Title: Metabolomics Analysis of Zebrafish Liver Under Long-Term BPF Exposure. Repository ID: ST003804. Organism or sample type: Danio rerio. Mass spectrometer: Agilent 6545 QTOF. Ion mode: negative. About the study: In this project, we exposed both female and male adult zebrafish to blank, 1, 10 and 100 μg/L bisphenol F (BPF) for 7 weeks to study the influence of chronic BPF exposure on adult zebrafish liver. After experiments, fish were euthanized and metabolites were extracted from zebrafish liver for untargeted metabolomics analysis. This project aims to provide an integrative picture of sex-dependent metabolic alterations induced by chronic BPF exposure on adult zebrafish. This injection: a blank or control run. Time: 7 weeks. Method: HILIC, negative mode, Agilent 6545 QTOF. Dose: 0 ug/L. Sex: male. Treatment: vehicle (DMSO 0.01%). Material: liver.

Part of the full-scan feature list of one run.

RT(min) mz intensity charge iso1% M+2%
1.72 239.1 4.1e2 - - -
1.72 790.5 3.4e2 - - -
1.72 381.2 3.0e2 - - -
1.74 203.9 4.2e2 - - -
1.74 276.9 3.7e2 - - -
1.75 265.1 4.1e2 - - -
1.75 966.0 3.4e2 - - -
1.77 249.0 1.1e5 1 1 -
1.77 238.1 6.4e2 - - -
1.77 312.2 5.1e2 - - -
1.79 531.3 9.5e4 1 19 4
1.79 114.9 4.8e3 - - -
1.79 116.9 2.2e3 - - -
1.79 742.4 1.4e3 1 37 -
1.79 208.1 1.1e3 - - -
1.79 183.0 9.3e2 - - -
1.79 553.3 5.7e2 - - -
1.79 827.2 4.2e2 - - -
1.80 498.3 1.2e3 - - -
1.80 134.0 1.1e3 - - -
1.80 529.3 8.7e2 - - -
1.80 97.0 6.5e2 - - -
1.82 242.0 6.6e3 1 12 -
1.82 198.0 5.1e2 - - -
1.84 556.3 2.8e4 - - -
1.84 547.3 1.8e4 1 24 -
1.84 452.3 4.8e3 - - -
1.84 237.1 3.7e3 - - -
1.84 129.0 1.3e3 - - -
1.84 517.3 1.2e3 - - -
1.85 514.3 6.6e4 1 20 -
1.85 619.3 4.0e3 - - -
1.85 101.1 2.2e3 - - -
1.85 617.3 2.2e3 - - -
1.85 599.3 2.1e3 - - -
1.85 115.1 1.1e3 - - -
1.85 157.1 6.1e2 - - -
1.85 150.0 3.8e2 - - -
1.87 91.0 9.4e3 - - -
1.89 121.0 9.6e2 - - -
1.94 87.0 4.3e2 - - -
1.95 134.0 2.9e3 - - -
1.95 311.2 9.7e2 - - -
1.95 97.0 5.5e2 - - -
1.97 143.1 4.8e2 - - -
1.97 81.0 4.3e2 - - -
1.97 89.0 3.7e2 - - -
1.97 499.1 3.6e2 - - -
2.00 280.1 7.4e2 - - -
2.00 123.9 4.3e2 - - -
2.00 411.1 3.1e2 - - -
2.02 485.1 4.4e2 - - -
2.04 498.3 4.2e2 - - -
2.04 101.0 4.0e2 - - -
2.05 157.1 5.7e2 - - -
2.07 284.3 3.4e2 - - -
2.09 87.0 5.4e2 - - -
2.12 234.1 3.6e3 1 13 -
2.12 145.0 1.2e3 - - -
2.12 408.0 9.3e2 - - -
2.12 265.1 3.0e2 - - -
2.17 256.2 3.9e2 - - -
2.17 171.1 2.9e2 - - -
2.19 293.2 5.3e2 - - -
2.19 157.1 4.9e2 - - -
2.20 111.0 1.4e3 - - -
2.20 87.0 7.0e2 - - -
2.20 232.9 6.2e2 - - -
2.20 85.0 4.5e2 - - -
2.20 101.0 4.4e2 - - -
2.22 173.0 3.5e3 1 12 -
2.24 83.0 1.2e3 - - -
2.24 210.9 3.5e2 - - -
2.25 111.0 5.9e2 - - -
2.25 143.1 5.0e2 - - -
2.25 89.0 4.7e2 - - -
2.25 106.0 4.0e2 - - -
2.25 85.0 3.5e2 - - -
2.25 101.0 3.4e2 - - -
2.27 208.9 7.8e2 - - -
2.27 97.0 5.4e2 - - -
2.27 157.1 4.6e2 - - -
2.30 210.0 3.1e2 - - -
2.32 335.9 3.8e2 - - -
2.37 154.9 6.5e2 - - -
2.37 157.1 4.7e2 - - -
2.37 256.2 3.8e2 - - -
2.37 221.1 3.2e2 - - -
2.38 336.9 1.7e3 - - -
2.38 103.0 7.4e2 - - -
2.38 396.9 3.8e2 - - -
2.38 185.0 3.3e2 - - -
2.38 173.0 3.1e2 - - -
2.38 338.9 3.1e2 - - -
2.38 186.1 3.0e2 - - -
2.40 97.0 5.7e2 - - -
2.40 87.0 5.2e2 - - -
2.42 157.1 5.4e2 - - -
2.43 115.1 5.5e2 - - -
2.43 150.0 2.9e2 - - -
